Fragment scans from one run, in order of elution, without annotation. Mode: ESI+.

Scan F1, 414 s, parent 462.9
159.0 (948)
180.8 (948)
251.9 (1082)
266.1 (948)
272.9 (1006)
282.6 (1100)
294.1 (4382)
312.1 (2676)
326.9 (1196)
342.0 (1006)
344.8 (968)
367.5 (1138)
407.5 (1006)
462.9 (10000)

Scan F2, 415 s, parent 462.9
98.0 (1179)
175.9 (947)
183.9 (1428)
206.1 (839)
238.4 (928)
279.3 (911)
294.1 (5181)
297.6 (1089)
312.1 (2125)
321.9 (893)
336.9 (928)
348.9 (1071)
447.9 (804)
462.9 (10000)

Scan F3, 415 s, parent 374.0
93.0 (4802)
124.9 (4080)
145.0 (3223)
183.9 (4670)
211.0 (3354)
254.8 (3157)
254.9 (2896)
266.7 (2896)
276.0 (2830)
310.7 (3552)
311.0 (5986)
326.1 (10000)
358.9 (3093)
374.1 (4080)

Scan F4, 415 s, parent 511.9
104.0 (10000)
132.9 (1964)
172.9 (1714)
234.9 (1643)
235.9 (1893)
257.1 (1857)
275.8 (1714)
308.6 (2428)
314.9 (2285)
327.0 (2678)
334.9 (1678)
347.8 (2214)
406.9 (1786)
477.9 (1643)

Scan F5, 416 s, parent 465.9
125.5 (847)
133.0 (815)
217.7 (958)
260.9 (831)
293.3 (862)
294.1 (10000)
295.1 (2476)
296.1 (1071)
312.1 (2988)
392.0 (927)
431.9 (862)
462.9 (5430)
463.9 (2812)
465.9 (942)

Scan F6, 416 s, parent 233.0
78.0 (3589)
93.0 (2976)
112.8 (3054)
115.0 (2976)
119.0 (10000)
130.9 (3894)
147.9 (3511)
159.0 (3740)
187.0 (4351)
192.9 (2825)
193.8 (3435)
198.5 (2976)
216.8 (2900)
217.0 (3894)

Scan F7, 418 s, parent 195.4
83.7 (2986)
87.5 (2986)
98.9 (3682)
118.9 (2778)
120.4 (2986)
120.9 (3333)
127.9 (2847)
136.9 (3125)
138.8 (10000)
139.6 (2778)
156.8 (2917)
174.8 (4443)
176.9 (3057)
193.9 (2778)

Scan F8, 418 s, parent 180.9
63.5 (903)
70.3 (2651)
80.5 (1989)
91.8 (903)
103.0 (3374)
107.0 (10000)
107.0 (1326)
107.2 (844)
107.3 (964)
107.9 (783)
108.0 (1566)
110.0 (1144)
152.9 (482)

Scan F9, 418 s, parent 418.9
114.0 (2014)
126.9 (1794)
140.9 (1685)
183.9 (3369)
193.4 (1978)
196.9 (2087)
234.9 (1758)
251.9 (1904)
257.9 (1904)
258.8 (1758)
286.1 (1648)
320.9 (1941)
408.7 (1721)
418.9 (10000)

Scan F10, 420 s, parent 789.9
135.6 (1821)
141.0 (1450)
167.8 (1389)
172.9 (1450)
183.9 (10000)
308.8 (1543)
308.9 (1482)
311.2 (1605)
319.5 (1543)
425.0 (1389)
515.9 (1420)
636.1 (1882)
730.9 (2964)
789.9 (2593)

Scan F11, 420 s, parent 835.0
65.2 (1354)
102.1 (1578)
104.0 (2732)
111.4 (1278)
150.6 (1604)
177.0 (1103)
183.9 (10000)
203.9 (2230)
253.9 (1178)
290.0 (1028)
370.9 (1178)
540.1 (1178)
564.7 (1103)
835.0 (1954)

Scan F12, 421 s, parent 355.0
77.7 (4673)
98.9 (4392)
118.0 (3926)
133.4 (3831)
136.0 (4485)
136.9 (7197)
142.9 (3645)
164.9 (4392)
205.0 (4207)
220.7 (4485)
292.4 (3831)
320.1 (3738)
320.6 (5049)
355.0 (10000)

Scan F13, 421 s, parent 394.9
93.0 (5049)
147.0 (5254)
148.9 (5254)
164.6 (5962)
179.9 (5049)
232.8 (7173)
253.4 (6567)
266.9 (5352)
279.8 (4949)
280.8 (5151)
292.9 (7271)
312.9 (5654)
338.9 (5151)
392.9 (10000)

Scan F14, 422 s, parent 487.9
157.0 (3779)
176.8 (8740)
180.9 (4074)
185.9 (3702)
235.4 (4148)
253.4 (3779)
285.9 (3628)
292.9 (4370)
404.5 (4148)
428.9 (3779)
436.8 (5405)
444.9 (8740)
445.9 (5482)
487.9 (10000)

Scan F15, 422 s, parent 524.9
74.0 (2130)
154.9 (2500)
191.6 (2546)
360.9 (2314)
376.9 (2964)
386.8 (3010)
402.0 (2778)
468.0 (2593)
469.7 (2686)
504.9 (3103)
521.9 (2593)
521.9 (2686)
522.9 (2361)
524.9 (10000)

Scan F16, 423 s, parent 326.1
79.9 (1196)
97.0 (1100)
97.7 (1148)
98.9 (1220)
117.0 (1292)
137.0 (1436)
138.4 (1578)
186.1 (2991)
187.1 (2249)
192.8 (1196)
222.4 (1508)
242.0 (1292)
300.0 (1627)
326.1 (10000)

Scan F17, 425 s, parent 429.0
125.0 (644)
135.0 (575)
159.0 (723)
162.0 (505)
204.8 (525)
223.0 (515)
247.0 (694)
254.9 (565)
292.4 (515)
311.0 (952)
324.9 (525)
389.9 (535)
409.1 (505)
428.9 (10000)

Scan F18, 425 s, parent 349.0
78.2 (3547)
97.9 (4033)
119.0 (3547)
123.0 (10000)
151.0 (3708)
175.0 (3872)
179.0 (7095)
210.8 (4275)
218.9 (4033)
223.0 (3628)
228.8 (3628)
237.0 (4114)
293.0 (7256)
307.0 (3792)

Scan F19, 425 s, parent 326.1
96.0 (1700)
118.9 (1700)
119.0 (2700)
123.3 (1750)
158.1 (1750)
166.9 (2000)
172.6 (2250)
186.1 (6152)
187.1 (2100)
202.8 (2050)
222.9 (2000)
234.9 (1750)
243.8 (1700)
326.1 (10000)

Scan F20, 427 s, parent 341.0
104.0 (1908)
137.0 (2328)
142.0 (1832)
166.4 (1794)
168.9 (2328)
192.8 (2137)
223.0 (2061)
232.9 (2900)
236.9 (2252)
247.9 (2328)
255.9 (1870)
340.9 (5269)
341.0 (10000)
341.1 (1870)

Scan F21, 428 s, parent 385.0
90.4 (1063)
105.0 (1063)
107.0 (1215)
115.5 (1044)
139.4 (1044)
204.9 (1044)
224.9 (1252)
231.8 (1119)
258.0 (948)
286.1 (1006)
307.0 (1006)
340.9 (2922)
341.9 (1082)
385.0 (10000)

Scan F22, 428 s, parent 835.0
128.2 (657)
183.9 (10000)
203.9 (1652)
243.7 (963)
282.9 (718)
345.9 (811)
405.9 (718)
409.4 (826)
472.9 (657)
536.9 (750)
699.1 (673)
800.5 (673)
801.9 (688)
835.0 (1453)

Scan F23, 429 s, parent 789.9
107.7 (1412)
133.9 (1180)
183.9 (10000)
184.9 (1320)
327.8 (1482)
370.8 (1320)
447.9 (1180)
479.8 (1227)
585.0 (1204)
698.9 (1528)
730.9 (1968)
731.9 (2661)
787.8 (1204)
789.9 (1829)

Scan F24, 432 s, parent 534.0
101.0 (2524)
219.0 (4041)
228.0 (2676)
240.1 (2627)
256.0 (5859)
274.0 (2524)
320.9 (2778)
367.0 (2627)
472.9 (9800)
473.9 (5254)
530.9 (3635)
530.9 (10000)
533.9 (3435)
534.0 (4141)

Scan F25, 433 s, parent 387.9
53.0 (5137)
93.0 (5137)
111.4 (4866)
130.9 (5854)
158.4 (5225)
162.8 (6665)
167.0 (5493)
190.4 (5317)
249.0 (5137)
255.4 (4866)
275.9 (5044)
338.9 (6484)
340.9 (10000)
341.9 (5493)

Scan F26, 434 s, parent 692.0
70.9 (981)
99.5 (815)
174.2 (832)
183.7 (832)
183.9 (10000)
185.9 (965)
198.3 (832)
278.0 (932)
428.0 (865)
436.9 (882)
477.0 (815)
666.9 (1065)
688.3 (882)
692.0 (1048)

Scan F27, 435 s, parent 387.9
103.1 (5444)
109.0 (5776)
136.8 (7554)
153.0 (5332)
167.0 (7891)
180.9 (10000)
185.7 (6001)
193.9 (7002)
204.8 (5332)
206.9 (5332)
266.9 (8110)
275.9 (6113)
340.9 (7109)
372.9 (5332)

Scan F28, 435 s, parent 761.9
56.8 (1359)
183.9 (10000)
219.2 (1147)
224.9 (1241)
387.9 (1147)
398.9 (1147)
406.9 (1476)
408.9 (1124)
423.9 (1311)
577.1 (4099)
578.1 (2998)
715.9 (1968)
758.9 (1569)
759.9 (1147)

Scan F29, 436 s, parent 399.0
131.4 (1821)
136.9 (1683)
160.0 (1959)
169.0 (1683)
173.0 (1649)
173.9 (1753)
174.9 (1649)
175.0 (1924)
190.3 (1719)
314.9 (1753)
324.9 (2200)
360.9 (1719)
399.0 (10000)
399.0 (2234)

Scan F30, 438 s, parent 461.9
150.8 (4771)
181.0 (10000)
183.9 (4221)
201.9 (4587)
203.0 (5415)
226.0 (8530)
240.8 (4128)
286.9 (5229)
291.0 (4312)
328.9 (4404)
338.9 (4312)
349.9 (4221)
439.8 (4678)
459.9 (5781)

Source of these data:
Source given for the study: Bryozoans and Tunicates
Instrument: maXis
Preparation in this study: Extracted with ethyl acetate and methanol; UPLC-MS/MS on a Bruker maXis qTOF.
Study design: Benthic interaction samples (mostly bryozoans and tunicates) were collected from ARMS plates in Moorea.
Method: UPLC-MS/MS qTOF maXis
Setting: ARMS plates, Moorea, Pacific Ocean
Extract: ethyl acetate and methanol
Data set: Moorea Interactions 2014 UPLC-MS/MS qTOF Maxis
Keywords: Test complete submission
